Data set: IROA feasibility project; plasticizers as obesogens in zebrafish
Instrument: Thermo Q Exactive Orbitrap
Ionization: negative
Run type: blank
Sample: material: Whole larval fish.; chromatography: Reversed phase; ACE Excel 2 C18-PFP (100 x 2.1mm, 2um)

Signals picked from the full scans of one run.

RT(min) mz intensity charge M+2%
5.41 100.988 6.2e4 - -
5.41 242.906 1.4e4 - -
5.41 221.941 1.7e4 - -
5.41 302.899 1.5e4 - -
5.41 178.977 1.4e4 - -
5.41 446.899 1.6e4 - -
5.42 89.010 1.3e5 - -
5.43 184.970 1.4e4 - -
5.44 374.912 1.5e4 - -
5.44 100.988 5.6e4 - -
5.46 89.075 1.3e5 - -
5.46 88.899 1.2e5 - -
5.46 219.893 1.4e4 - -
5.47 230.975 1.4e4 - -
5.47 111.973 1.9e4 - -
5.48 202.969 2.3e4 - -
5.49 100.988 5.9e4 - -
5.49 198.894 1.7e4 - -
5.49 88.965 1.4e5 - -
5.50 180.999 1.9e4 - -
5.51 221.941 1.7e4 - -
5.51 219.893 1.4e4 - -
5.51 100.988 4.7e4 - -
5.51 246.970 1.9e4 - -
5.51 536.897 1.4e4 - -
5.52 216.939 1.3e4 - -
5.52 259.876 2.0e4 - -
5.52 197.940 1.3e4 - -
5.53 89.075 1.5e5 - -
5.53 298.916 1.5e4 - -
5.53 229.963 1.4e4 - -
5.53 89.010 1.2e5 - -
5.53 88.899 1.2e5 - -
5.54 92.007 5.5e4 - -
5.54 89.077 5.2e4 - -
5.54 224.963 2.5e4 - -
5.54 222.947 1.9e4 - -
5.55 144.923 1.8e4 - -
5.56 100.988 6.5e4 - -
5.56 268.953 2.2e4 - -
5.56 328.907 1.6e4 - -
5.56 446.900 1.3e4 - -
5.59 88.901 8.7e4 - -
5.59 94.980 1.4e4 - -
5.60 144.976 1.7e4 - -
5.60 374.913 1.6e4 - -
5.62 246.944 2.1e4 - -
5.62 259.876 1.9e4 - -
5.63 88.965 1.3e5 - -
5.63 308.930 1.3e4 - -
5.65 89.075 1.0e5 - -
5.65 100.988 5.6e4 - -
5.66 196.941 1.3e4 - -
5.66 88.965 1.1e5 - -
5.66 88.901 7.3e4 - -
5.68 219.893 1.6e4 - -
5.69 286.933 1.4e4 - -
5.69 88.966 1.3e5 - -
5.69 178.977 1.5e4 - -
5.69 134.009 1.4e4 - -
5.71 82.971 2.1e4 - -
5.71 256.902 1.3e4 - -
5.72 198.894 1.4e4 - -
5.72 263.939 1.7e4 - -
5.73 208.917 1.8e4 - -
5.74 89.075 8.9e4 - -
5.74 88.899 6.8e4 - -
5.75 268.953 2.1e4 - -
5.75 312.895 2.1e4 - -
5.75 100.988 5.1e4 - -
5.77 222.947 2.1e4 - -
5.77 328.907 1.8e4 - -
5.77 259.876 1.8e4 - -
5.78 89.075 1.2e5 - -
5.78 88.902 5.4e4 - -
5.79 88.899 9.7e4 - -
5.79 116.035 1.7e4 - -
5.80 530.878 1.9e4 - -
5.80 156.962 1.5e4 - -
5.80 89.075 1.0e5 - -
5.80 224.963 2.3e4 - -
5.81 100.988 5.1e4 - -
5.81 196.941 1.4e4 - -
5.82 88.966 9.2e4 - -
5.83 530.879 1.7e4 - -
5.83 157.979 1.6e4 - -
5.84 97.004 1.8e4 - -
5.84 144.975 1.7e4 - -
5.85 89.075 7.7e4 - -
5.85 86.007 1.5e4 - -
5.85 219.893 1.3e4 - -
5.86 238.878 1.6e4 - -
5.86 100.988 4.4e4 - -
5.86 120.002 1.3e4 - -
5.87 89.011 8.7e4 - -
5.88 100.988 4.0e4 - -
5.88 149.009 3.7e4 - -
5.89 208.947 1.7e4 - -
5.89 148.943 1.4e4 - -
5.89 146.961 1.3e5 - -
5.89 308.930 1.4e4 - -
5.90 100.985 1.4e4 - -
5.90 211.981 2.7e4 - -
5.90 144.945 1.3e4 - -
5.92 89.075 7.6e4 - -
5.92 88.899 7.6e4 - -
5.93 156.962 1.3e4 - -
5.94 103.999 1.8e4 - -
5.94 328.907 1.6e4 - -
5.94 88.983 1.5e5 - -
5.94 259.876 1.7e4 - -
5.95 114.019 5.0e4 - -
5.96 132.868 1.5e4 - -
5.96 308.915 1.4e4 - -
5.97 89.075 7.7e4 - -
5.97 88.901 4.6e4 - -
5.98 298.916 1.5e4 - -
5.99 184.970 2.0e4 - -
6.01 189.999 1.7e4 - -
6.01 88.901 5.0e4 - -
6.02 256.902 1.4e4 - -
6.03 148.025 7.7e4 - -
6.04 127.999 2.9e4 - -
6.04 132.995 1.5e4 - -
6.04 174.004 2.0e4 - -
6.04 219.893 1.5e4 - -
6.04 185.020 1.5e4 - -
6.05 148.944 1.5e4 - -
6.05 88.899 5.1e4 - -
6.06 131.035 7.1e4 - -
6.06 115.999 4.2e4 - -
6.06 201.015 2.7e4 - -
6.08 103.014 5.4e4 - -
6.09 112.989 1.4e4 - -
6.09 536.897 1.3e4 - -
6.10 73.996 1.5e4 - -
6.10 208.917 1.8e4 - -
6.11 134.865 1.7e4 - -
6.11 88.902 5.3e4 - -
6.11 78.958 1.9e4 - -
6.12 305.942 1.4e4 - -
6.12 89.075 1.1e5 - -
6.13 88.899 7.7e4 - -
6.13 145.025 1.4e4 - -
6.14 150.962 1.4e4 - -
6.15 143.009 1.4e4 - -
6.15 269.855 1.4e4 - -
6.15 92.025 7.5e4 - -
6.17 238.878 1.6e4 - -
6.17 88.899 6.0e4 - -
6.17 222.947 1.6e4 - -
6.19 227.054 2.2e4 - -
6.19 159.066 9.8e4 1 -
6.19 88.983 1.3e5 - -
6.19 97.065 4.0e4 - -
6.19 215.031 1.5e4 - -
6.20 170.941 2.4e4 - -
6.21 101.024 2.7e4 - -
6.22 89.075 5.6e4 - -
6.22 88.899 4.4e4 - -
6.23 112.989 1.3e4 - -
6.23 231.025 2.3e4 - -
6.23 310.931 1.8e4 - -
6.24 92.025 8.6e4 - -
6.24 137.981 1.5e4 - -
6.25 134.009 1.4e4 - -
6.26 86.007 1.6e4 - -
6.26 298.916 1.3e4 - -
6.26 160.025 2.7e4 - -
6.27 146.010 4.1e4 - -
6.28 316.022 1.6e4 - -
6.28 344.040 1.6e4 - -
6.28 153.065 1.5e4 - -
6.28 169.088 4.8e4 - -
6.28 148.954 1.9e4 - -
6.29 158.009 3.1e4 - -
6.29 282.069 2.2e4 - -
6.29 221.941 1.5e4 - -
6.29 118.015 9.6e4 - -
6.29 300.049 8.9e4 - -
6.29 164.072 7.1e4 - -
6.29 139.015 4.1e4 - -
6.29 368.036 2.1e4 - -
6.29 228.051 1.9e4 - -
6.29 185.020 1.7e4 - -
6.29 232.058 1.5e4 - -
6.30 112.004 7.9e4 - -
6.30 132.030 7.9e4 - -
6.30 99.019 7.3e4 - -
6.30 306.066 3.0e4 - -
6.30 155.010 3.0e4 - -
6.30 92.025 1.0e5 - -
6.30 133.014 3.5e4 - -
6.30 117.019 2.0e4 - -
6.30 305.942 1.6e4 - -
6.31 88.966 7.4e4 - -
6.31 231.956 1.7e4 - -
6.31 132.995 1.6e4 - -
6.32 92.025 8.2e4 - -
6.32 215.031 2.0e4 - -
